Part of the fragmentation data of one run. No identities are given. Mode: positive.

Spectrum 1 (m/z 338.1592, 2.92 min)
**Intense** 318.093 / 306.066 / 327.683 / 301.263 / 279.063 / 297.091 / 336.242 / 211.065 / 258.054 / 183.097 / 245.057 / 278.056 / 319.902 / 291.183

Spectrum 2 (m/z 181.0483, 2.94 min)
**Intense** 181.050
**Moderate** 152.075 / 139.978 / 118.052 / 160.963 / 95.055 / 146.980 / 153.051 / 162.997 / 154.015 / 141.961 / 137.026
**Faint** 140.946 / 154.080

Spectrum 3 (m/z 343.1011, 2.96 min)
**Intense** 181.049
**Moderate** 235.060 / 193.049 / 97.031 / 182.102 / 199.064 / 140.046 / 162.124 / 313.033 / 325.091 / 283.150 / 341.166 / 186.169 / 265.054

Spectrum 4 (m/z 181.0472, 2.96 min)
**Intense** 181.050 / 164.967 / 109.101 / 162.997 / 179.106 / 179.149 / 118.968 / 151.073 / 138.024 / 141.963
**Moderate** 162.974

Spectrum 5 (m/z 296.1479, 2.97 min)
**Intense** 296.150 / 279.059 / 94.989 / 257.255 / 279.142 / 239.234 / 188.104 / 207.051
**Moderate** 222.880 / 239.094 / 133.059 / 291.084 / 280.227 / 281.197

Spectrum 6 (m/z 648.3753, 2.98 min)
**Intense** 631.352 / 648.379 / 632.359
**Moderate** 177.115 / 481.268 / 199.102 / 331.182 / 633.352 / 475.246 / 243.113 / 430.041 / 606.959 / 225.094
**Faint** 402.998

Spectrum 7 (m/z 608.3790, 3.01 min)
**Intense** 608.383 / 591.356
**Moderate** 592.361 / 215.039 / 75.979 / 265.164 / 589.582 / 175.041 / 399.232 / 475.164 / 586.951 / 366.178 / 397.243 / 515.284

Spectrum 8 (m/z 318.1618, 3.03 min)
**Intense** 318.164 / 307.172
**Moderate** 144.077 / 316.658 / 166.086 / 263.188 / 192.969 / 197.161 / 130.999 / 300.138 / 274.114 / 275.041 / 226.014 / 316.216

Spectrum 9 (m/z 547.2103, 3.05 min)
**Intense** 547.216
**Moderate** 545.203 / 308.193 / 327.164 / 239.019 / 296.141 / 389.993 / 526.987 / 399.124 / 424.196
**Faint** 165.008 / 233.866 / 444.115 / 465.037

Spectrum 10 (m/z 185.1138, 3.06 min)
**Intense** 185.116 / 143.994
**Moderate** 164.992 / 144.034 / 139.109 / 167.116 / 183.094 / 97.970 / 123.080 / 127.090 / 145.106 / 144.989 / 141.958 / 164.944

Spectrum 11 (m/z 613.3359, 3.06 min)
**Intense** 613.338 / 593.182 / 256.043 / 501.589 / 209.158 / 326.161
**Moderate** 353.019 / 377.073 / 293.026 / 611.207 / 133.087 / 182.051 / 579.152 / 531.946

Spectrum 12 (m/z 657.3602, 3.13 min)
**Intense** 657.360
**Moderate** 655.597 / 85.918 / 603.214 / 266.118 / 582.735 / 175.010 / 416.209 / 153.059 / 387.125 / 182.053 / 272.072 / 612.995 / 311.110

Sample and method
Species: Homo sapiens
Mass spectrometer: maXis
Method: electrospray ionization (positive), C18 reverse phase, maXis Impact
Clinical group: healthy
Extract: ethanol-water (1:1)
Material: skin swab
Data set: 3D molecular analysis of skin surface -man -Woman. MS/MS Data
